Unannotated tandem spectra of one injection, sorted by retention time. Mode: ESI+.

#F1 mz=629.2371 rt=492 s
138.0906 | 51; 189.0158 | 65; 261.1102 | 269; 409.1243 | 343; 410.1275 | 59; 507.1973 | 195; 508.2039 | 51; 629.2394 | 999

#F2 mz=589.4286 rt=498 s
409.3478 | 404; 410.3492 | 142; 411.3508 | 51; 558.0132 | 72; 589.4293 | 999

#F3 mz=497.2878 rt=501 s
154.0884 | 18; 477.3320 | 29; 495.3441 | 36; 497.2880 | 999

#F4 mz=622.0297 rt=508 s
289.9434 | 9; 331.9530 | 13; 351.9600 | 11; 393.9698 | 27; 413.9770 | 17; 415.9717 | 17; 455.9879 | 25; 475.9933 | 30; 477.9887 | 51; 540.0056 | 119; 541.0081 | 16; 558.0159 | 43; 559.0184 | 7; 622.0294 | 999

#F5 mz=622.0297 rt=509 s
289.9436 | 8; 331.9537 | 13; 351.9608 | 11; 393.9704 | 27; 413.9774 | 19; 415.9717 | 19; 455.9870 | 26; 475.9943 | 30; 477.9895 | 49; 478.9882 | 8; 540.0056 | 124; 541.0105 | 14; 558.0179 | 45; 622.0294 | 999

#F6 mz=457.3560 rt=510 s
133.1002 | 76; 135.0780 | 55; 147.1140 | 51; 189.1556 | 52; 215.1411 | 57; 421.3480 | 478; 422.3487 | 217; 437.3457 | 135; 438.3482 | 52; 439.3607 | 240; 455.3523 | 999; 457.3565 | 254

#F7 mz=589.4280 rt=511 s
411.3615 | 306; 412.3682 | 95; 558.0172 | 50; 587.3565 | 25; 589.4293 | 999

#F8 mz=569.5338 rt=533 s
113.0797 | 23; 117.0360 | 24; 117.0726 | 26; 131.0888 | 27; 147.0815 | 25; 311.2980 | 27; 313.2864 | 30; 317.2527 | 85; 331.3041 | 47; 566.3646 | 21; 569.5327 | 999

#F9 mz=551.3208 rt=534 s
217.1206 | 45; 223.0660 | 41; 225.0416 | 52; 276.1604 | 84; 313.2097 | 41; 449.2537 | 112; 450.2495 | 48; 451.2690 | 55; 477.2509 | 91; 495.2612 | 45; 549.3773 | 53; 551.3199 | 999

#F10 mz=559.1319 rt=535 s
223.0688 | 33; 226.0441 | 39; 227.0408 | 49; 313.2748 | 30; 357.0701 | 49; 559.1321 | 999

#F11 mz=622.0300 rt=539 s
289.9415 | 8; 331.9517 | 14; 351.9612 | 11; 393.9710 | 27; 413.9760 | 20; 415.9738 | 19; 455.9882 | 20; 457.9846 | 7; 475.9934 | 28; 477.9884 | 46; 540.0063 | 119; 541.0095 | 16; 558.0170 | 40; 622.0297 | 999

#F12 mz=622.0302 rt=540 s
331.9540 | 12; 351.9608 | 8; 373.9623 | 7; 393.9709 | 25; 413.9774 | 17; 415.9721 | 17; 455.9871 | 23; 457.9836 | 8; 475.9931 | 28; 477.9908 | 50; 540.0063 | 116; 541.0109 | 13; 558.0165 | 41; 622.0300 | 999

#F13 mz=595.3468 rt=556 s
483.2165 | 33; 539.2845 | 146; 540.2792 | 39; 593.4282 | 37; 595.3464 | 999

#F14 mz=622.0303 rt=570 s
289.9431 | 8; 331.9532 | 14; 351.9608 | 9; 393.9705 | 26; 413.9761 | 19; 415.9738 | 18; 455.9897 | 21; 457.9841 | 9; 475.9939 | 27; 477.9897 | 48; 540.0076 | 111; 541.0109 | 15; 558.0175 | 44; 622.0302 | 999

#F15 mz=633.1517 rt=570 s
223.0628 | 25; 225.0409 | 24; 248.1269 | 25; 266.1368 | 31; 285.0117 | 29; 293.1722 | 55; 299.0569 | 24; 301.0579 | 28; 335.2197 | 22; 356.0774 | 30; 357.0654 | 76; 533.3875 | 23; 631.4265 | 23; 633.1521 | 999

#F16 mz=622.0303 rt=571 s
289.9422 | 7; 331.9542 | 13; 351.9601 | 9; 393.9709 | 23; 413.9779 | 17; 415.9734 | 17; 455.9899 | 21; 457.9847 | 7; 475.9940 | 27; 477.9904 | 47; 540.0074 | 115; 541.0086 | 15; 558.0177 | 42; 622.0305 | 999

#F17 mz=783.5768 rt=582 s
184.0743 | 85; 301.1403 | 73; 393.2990 | 999; 394.3017 | 322; 395.3022 | 41; 413.2670 | 726; 414.2688 | 158; 603.5336 | 25

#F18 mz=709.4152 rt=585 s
227.1356 | 61; 577.2626 | 48; 651.3370 | 101; 652.3352 | 48; 707.3994 | 489; 709.4160 | 999

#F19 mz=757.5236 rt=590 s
184.0712 | 72; 525.8505 | 60; 656.4963 | 54; 755.4799 | 48; 755.5309 | 44; 757.5197 | 999

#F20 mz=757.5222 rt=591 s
184.0732 | 187; 339.2888 | 66; 467.3052 | 69; 617.5843 | 111; 619.5988 | 74; 755.5927 | 102; 757.5192 | 999

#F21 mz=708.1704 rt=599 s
167.0559 | 14; 223.0632 | 15; 285.0146 | 16; 299.0691 | 13; 355.0701 | 15; 356.0759 | 24; 357.0700 | 18; 358.0670 | 14; 360.0293 | 17; 361.0255 | 25; 362.0290 | 21; 705.4922 | 14; 705.6135 | 17; 708.1709 | 999

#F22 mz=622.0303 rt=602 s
289.9428 | 8; 331.9542 | 14; 351.9598 | 10; 353.9557 | 7; 393.9718 | 25; 413.9767 | 15; 415.9732 | 16; 455.9872 | 22; 475.9941 | 29; 477.9901 | 49; 540.0070 | 123; 541.0095 | 14; 558.0170 | 44; 622.0299 | 999

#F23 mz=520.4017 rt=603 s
149.0934 | 129; 190.1238 | 128; 191.1089 | 223; 192.1113 | 59; 208.1313 | 90; 209.1186 | 76; 232.1307 | 161; 250.1445 | 999; 251.1495 | 134; 278.1382 | 196; 279.1447 | 77; 296.1505 | 220; 408.2740 | 150; 520.4005 | 545

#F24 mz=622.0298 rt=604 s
331.9554 | 11; 351.9588 | 10; 393.9719 | 27; 413.9775 | 17; 415.9738 | 18; 455.9876 | 23; 457.9841 | 8; 475.9941 | 26; 477.9900 | 48; 478.9908 | 7; 540.0068 | 118; 541.0107 | 14; 558.0173 | 45; 622.0299 | 999

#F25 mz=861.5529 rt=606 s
163.1107 | 130; 264.2696 | 133; 415.1755 | 875; 416.1801 | 240; 441.2993 | 123; 471.2389 | 999; 472.2433 | 256; 473.2474 | 97; 527.3004 | 898; 528.3038 | 288; 563.2294 | 150; 581.2393 | 206; 619.2959 | 112; 731.4214 | 149

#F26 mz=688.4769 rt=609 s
244.1337 | 38; 308.1494 | 59; 516.3320 | 51; 576.3602 | 74; 628.4515 | 135; 629.4573 | 72; 686.4631 | 85; 688.4779 | 999

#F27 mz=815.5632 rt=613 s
184.0751 | 451; 207.9977 | 213; 261.2242 | 69; 278.2525 | 50; 605.5501 | 46; 631.5582 | 44; 633.5161 | 82; 634.5812 | 132; 635.5802 | 118; 636.5894 | 65; 652.5783 | 107; 815.5605 | 999

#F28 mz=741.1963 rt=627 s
149.0446 | 390; 167.0552 | 329; 225.0425 | 212; 239.0954 | 338; 262.2522 | 248; 281.0509 | 205; 299.0617 | 999; 300.0622 | 274; 301.0593 | 201; 344.9771 | 164; 355.0713 | 279; 359.0284 | 609; 360.0307 | 190; 415.0356 | 253

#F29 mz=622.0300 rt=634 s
289.9423 | 8; 331.9540 | 12; 351.9603 | 11; 393.9707 | 27; 413.9766 | 16; 415.9744 | 17; 455.9882 | 24; 457.9846 | 8; 475.9936 | 28; 477.9902 | 50; 540.0070 | 121; 541.0089 | 14; 558.0173 | 44; 622.0298 | 999

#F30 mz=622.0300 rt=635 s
289.9441 | 7; 331.9540 | 14; 351.9601 | 13; 393.9712 | 28; 413.9772 | 18; 415.9732 | 17; 455.9885 | 23; 457.9836 | 6; 475.9945 | 27; 477.9904 | 51; 540.0067 | 117; 541.0092 | 15; 558.0165 | 41; 622.0298 | 999

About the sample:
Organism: Homo sapiens
Mass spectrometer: maXis
Preparation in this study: Standard methanol extraction of feces; C18 reversed-phase UHPLC; Bruker maXis Impact Q-TOF, positive mode LC-MS/MS.
Study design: Untargeted LC-MS/MS metabolomics of human fecal samples extracted with methanol.
Method: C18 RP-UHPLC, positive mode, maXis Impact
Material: feces
Extract: methanol
Dataset: DDW fecal samples
